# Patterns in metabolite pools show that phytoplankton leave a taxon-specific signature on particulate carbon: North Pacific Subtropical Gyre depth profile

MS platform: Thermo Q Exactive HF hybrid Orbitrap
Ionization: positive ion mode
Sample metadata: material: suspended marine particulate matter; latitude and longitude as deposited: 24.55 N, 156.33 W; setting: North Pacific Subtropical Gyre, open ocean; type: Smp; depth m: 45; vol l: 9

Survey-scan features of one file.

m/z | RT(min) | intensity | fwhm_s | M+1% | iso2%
109.524 | 6.73 | 4.8e4 | 3 | - | -
434.724 | 6.73 | 3.9e4 | 2 | 49 | -
288.217 | 6.74 | 6.4e5 | 3 | 16 | -
156.991 | 6.74 | 2.3e5 | 2 | - | -
111.021 | 6.75 | 4.1e5 | 2 | - | -
353.196 | 6.75 | 6.3e4 | 3 | - | -
388.233 | 6.75 | 6.2e4 | 3 | - | -
416.265 | 6.75 | 5.1e4 | 3 | - | -
111.044 | 6.75 | 2.6e5 | 1 | - | -
141.047 | 6.75 | 2.2e5 | 2 | - | -
129.055 | 6.75 | 1.9e5 | 1 | - | -
188.564 | 6.75 | 1.5e5 | 6 | - | -
99.045 | 6.75 | 1.1e5 | 2 | - | -
145.050 | 6.75 | 9.3e4 | 1 | - | -
126.055 | 6.75 | 7.0e4 | 1 | - | -
113.024 | 6.75 | 5.7e4 | 2 | - | -
110.060 | 6.75 | 4.5e4 | 2 | - | -
754.423 | 6.77 | 3.9e4 | 10 | - | -
171.138 | 6.79 | 4.5e4 | 5 | - | -
188.563 | 6.80 | 1.5e5 | 1 | - | -
442.338 | 6.81 | 8.1e4 | 9 | 37 | -
260.149 | 6.81 | 4.7e4 | 49 | - | -
157.029 | 6.81 | 1.1e5 | 290 | - | -
209.077 | 6.81 | 8.3e4 | 92 | - | -
111.021 | 6.83 | 4.5e5 | 5 | - | -
363.180 | 6.83 | 4.7e4 | 5 | - | -
131.035 | 6.83 | 5.5e4 | 3 | - | -
307.118 | 6.84 | 5.5e5 | 3 | 16 | -
188.564 | 6.84 | 1.5e5 | 18 | - | -
291.159 | 6.84 | 6.5e4 | 3 | - | -
648.304 | 6.84 | 5.5e4 | 4 | 98 | -
94.546 | 6.85 | 8.5e4 | 4 | - | -
305.138 | 6.87 | 4.1e4 | 3 | - | -
298.157 | 6.89 | 6.4e4 | 3 | 32 | -
111.021 | 6.90 | 3.7e5 | 3 | - | -
302.212 | 6.90 | 1.9e5 | 2 | - | -
319.212 | 6.90 | 4.1e4 | 3 | - | -
301.179 | 6.90 | 6.3e4 | 3 | - | -
123.046 | 6.91 | 1.6e5 | 17 | - | -
134.090 | 6.91 | 7.9e4 | 3 | - | -
133.084 | 6.91 | 5.2e4 | 3 | - | -
94.546 | 6.92 | 7.6e4 | 9 | - | -
135.097 | 6.92 | 3.9e4 | 4 | - | -
95.050 | 6.92 | 5.2e5 | 11 | - | -
141.047 | 6.92 | 2.8e5 | 4 | 11 | -
111.044 | 6.92 | 2.4e5 | 1 | - | -
129.055 | 6.92 | 1.7e5 | 1 | - | -
115.039 | 6.92 | 1.3e5 | 2 | - | -
99.045 | 6.92 | 1.1e5 | 1 | - | -
145.050 | 6.92 | 9.8e4 | 2 | - | -
126.055 | 6.92 | 7.9e4 | 2 | - | -
113.024 | 6.92 | 6.2e4 | 2 | - | -
143.034 | 6.92 | 5.8e4 | 3 | - | -
213.018 | 6.92 | 5.6e4 | 2 | - | -
111.021 | 6.93 | 3.9e5 | 2 | - | -
605.298 | 6.93 | 8.6e4 | 3 | 40 | -
342.228 | 6.93 | 4.3e4 | 3 | - | -
156.991 | 6.94 | 2.4e5 | 8 | - | -
261.110 | 6.95 | 6.1e4 | 3 | - | -
318.264 | 6.95 | 1.2e5 | 2 | 14 | -
141.047 | 6.97 | 2.3e5 | 2 | - | -
227.128 | 6.97 | 4.5e4 | 4 | - | -
396.802 | 6.98 | 1.2e5 | 2 | 45 | -
156.991 | 6.98 | 6.7e5 | 2 | - | -
139.988 | 6.98 | 3.0e5 | 4 | - | -
158.986 | 6.98 | 2.4e5 | 5 | - | -
94.546 | 6.98 | 2.1e5 | 4 | - | -
181.015 | 6.98 | 2.0e5 | 5 | - | -
275.889 | 6.98 | 1.6e5 | 2 | - | -
102.533 | 6.98 | 1.4e5 | 405 | - | -
198.017 | 6.98 | 1.3e5 | 5 | - | -
132.035 | 6.98 | 1.3e5 | 5 | - | -
143.011 | 6.98 | 1.1e5 | 340 | - | -
270.910 | 6.98 | 1.0e5 | 2 | - | -
141.984 | 6.98 | 9.4e4 | 2 | - | -
215.983 | 6.98 | 9.1e4 | 4 | - | -
211.004 | 6.98 | 7.6e4 | 14 | - | -
168.484 | 6.98 | 7.6e4 | 4 | - | -
183.010 | 6.98 | 7.3e4 | 4 | - | -
124.041 | 6.98 | 7.2e4 | 5 | - | -
126.006 | 6.98 | 7.2e4 | 3 | - | -
111.520 | 6.98 | 5.1e4 | 6 | - | -
133.530 | 6.98 | 4.7e4 | 6 | - | -
207.018 | 6.98 | 4.4e4 | 5 | - | -
189.985 | 6.98 | 3.9e4 | 2 | - | -
149.956 | 6.98 | 3.9e4 | 4 | - | -
123.041 | 6.99 | 6.7e5 | 5 | 4 | 12
303.884 | 6.99 | 4.7e5 | 2 | - | -
132.531 | 6.99 | 3.9e5 | 4 | - | -
170.469 | 6.99 | 3.7e5 | 2 | - | -
151.035 | 6.99 | 3.4e5 | 5 | 13 | 14
190.983 | 6.99 | 2.8e5 | 2 | - | -
199.986 | 6.99 | 1.7e5 | 6 | - | -
184.986 | 6.99 | 1.1e5 | 4 | - | -
226.012 | 6.99 | 7.9e4 | 3 | - | -
90.507 | 6.99 | 5.5e4 | 4 | - | -
200.013 | 6.99 | 5.0e4 | 5 | - | -
302.886 | 6.99 | 4.8e4 | 2 | - | -
266.884 | 6.99 | 4.0e4 | 3 | - | -
301.889 | 6.99 | 3.9e4 | 2 | - | -
112.018 | 6.99 | 4.8e5 | 5 | - | -
95.044 | 6.99 | 2.5e5 | 5 | - | -
104.031 | 6.99 | 2.3e5 | 347 | - | -
200.991 | 6.99 | 1.3e5 | 14 | - | -
192.062 | 6.99 | 1.3e5 | 5 | - | -
111.522 | 6.99 | 1.1e5 | 5 | - | -
113.017 | 6.99 | 6.7e4 | 4 | - | -
131.035 | 6.99 | 6.3e4 | 7 | - | -
169.998 | 6.99 | 4.9e4 | 5 | - | -
146.519 | 6.99 | 4.6e4 | 4 | - | -
169.472 | 6.99 | 4.2e4 | 3 | - | -
123.046 | 7.01 | 1.7e5 | 19 | - | -
363.180 | 7.01 | 4.7e4 | 4 | - | -
338.091 | 7.02 | 5.6e4 | 6 | - | -
156.991 | 7.02 | 4.9e5 | 2 | - | -
131.035 | 7.03 | 6.7e4 | 6 | - | -
148.106 | 7.03 | 4.9e4 | 4 | - | -
286.162 | 7.03 | 4.6e4 | 3 | - | -
141.014 | 7.03 | 3.9e4 | 318 | - | -
241.104 | 7.03 | 2.4e5 | 3 | 11 | 32
192.138 | 7.04 | 7.4e4 | 3 | - | -
261.110 | 7.08 | 1.1e5 | 3 | 14 | -
298.157 | 7.08 | 5.8e4 | 3 | - | -
239.128 | 7.08 | 1.2e5 | 3 | - | -
163.075 | 7.08 | 8.2e4 | 5 | - | -
245.136 | 7.08 | 6.2e4 | 3 | - | -
94.546 | 7.09 | 9.0e4 | 6 | - | -
456.275 | 7.09 | 3.2e5 | 3 | 32 | 5
95.050 | 7.10 | 5.0e5 | 10 | - | -
127.039 | 7.10 | 1.9e5 | 3 | - | -
116.053 | 7.10 | 8.2e4 | 5 | - | -
292.191 | 7.10 | 5.0e4 | 3 | - | -
111.021 | 7.11 | 4.4e5 | 2 | - | -
419.207 | 7.11 | 8.1e4 | 2 | 21 | -
266.078 | 7.12 | 4.7e4 | 3 | - | -
156.991 | 7.12 | 2.5e5 | 3 | - | -
188.563 | 7.13 | 1.3e5 | 2 | - | -
216.096 | 7.13 | 6.2e4 | 29 | - | -
95.050 | 7.14 | 3.4e5 | 2 | - | -
111.044 | 7.14 | 3.5e5 | 1 | - | -
141.047 | 7.14 | 2.8e5 | 2 | - | -
126.055 | 7.14 | 1.6e5 | 1 | - | -
99.045 | 7.14 | 1.6e5 | 2 | - | -
110.060 | 7.14 | 1.3e5 | 1 | - | -
96.045 | 7.14 | 1.0e5 | 1 | - | -
231.116 | 7.14 | 1.0e5 | 1 | - | -
145.050 | 7.14 | 7.2e4 | 2 | - | -
148.106 | 7.14 | 6.8e4 | 3 | - | -
112.076 | 7.14 | 6.1e4 | 2 | - | -
186.076 | 7.14 | 5.0e4 | 4 | - | -
105.044 | 7.14 | 3.9e4 | 2 | - | -
131.035 | 7.15 | 6.3e4 | 2 | - | -
223.138 | 7.15 | 6.3e4 | 4 | - | -
111.021 | 7.15 | 6.3e5 | 5 | - | -
156.991 | 7.15 | 3.6e5 | 1 | 5 | -
188.564 | 7.15 | 1.6e5 | 4 | - | -
303.884 | 7.15 | 1.5e5 | 2 | - | -
170.469 | 7.15 | 1.2e5 | 3 | - | -
94.546 | 7.15 | 1.1e5 | 4 | - | -
190.983 | 7.15 | 1.1e5 | 3 | - | -
168.484 | 7.15 | 4.3e4 | 2 | - | -
275.889 | 7.16 | 5.9e4 | 4 | - | -
316.227 | 7.16 | 5.8e4 | 3 | - | -
287.397 | 7.16 | 4.6e4 | 2 | - | -
95.050 | 7.16 | 2.7e5 | 2 | - | -
318.264 | 7.18 | 8.6e4 | 2 | - | -
95.050 | 7.19 | 4.2e5 | 4 | - | -
127.039 | 7.19 | 1.7e5 | 1 | - | -
216.096 | 7.19 | 6.0e4 | 7 | - | -
131.035 | 7.20 | 5.3e4 | 3 | - | -
453.344 | 7.21 | 5.3e4 | 2 | 59 | -
188.564 | 7.22 | 1.3e5 | 3 | - | -
412.291 | 7.22 | 6.2e4 | 11 | - | -
230.175 | 7.22 | 2.9e5 | 3 | 11 | -
212.165 | 7.22 | 2.0e5 | 3 | 13 | -
275.233 | 7.22 | 8.0e4 | 3 | - | -
252.157 | 7.22 | 5.1e4 | 3 | - | -
111.021 | 7.23 | 5.1e5 | 5 | - | -
189.589 | 7.24 | 6.4e4 | 3 | - | -
94.546 | 7.24 | 9.5e4 | 8 | - | -
156.991 | 7.25 | 2.6e5 | 3 | - | -
158.154 | 7.25 | 1.7e5 | 13 | - | -
170.469 | 7.25 | 4.5e4 | 8 | - | -
303.884 | 7.25 | 4.1e4 | 4 | - | -
111.021 | 7.25 | 4.4e5 | 1 | - | -
188.563 | 7.27 | 1.4e5 | 3 | - | -
131.035 | 7.27 | 6.3e4 | 3 | - | -
436.233 | 7.27 | 5.2e4 | 2 | - | -
111.021 | 7.27 | 4.8e5 | 1 | - | -
127.039 | 7.27 | 4.0e5 | 1 | - | -
95.050 | 7.27 | 3.6e5 | 14 | - | -
111.044 | 7.27 | 9.2e4 | 1 | - | -
419.207 | 7.27 | 8.2e4 | 3 | 32 | -
115.039 | 7.27 | 6.6e4 | 2 | - | -
129.055 | 7.27 | 6.4e4 | 2 | - | -
290.620 | 7.27 | 4.7e4 | 3 | 43 | -
401.196 | 7.27 | 4.5e4 | 3 | - | -
216.095 | 7.27 | 4.2e4 | 6 | - | -
141.047 | 7.28 | 2.0e5 | 2 | - | -
287.141 | 7.28 | 6.5e4 | 3 | - | -
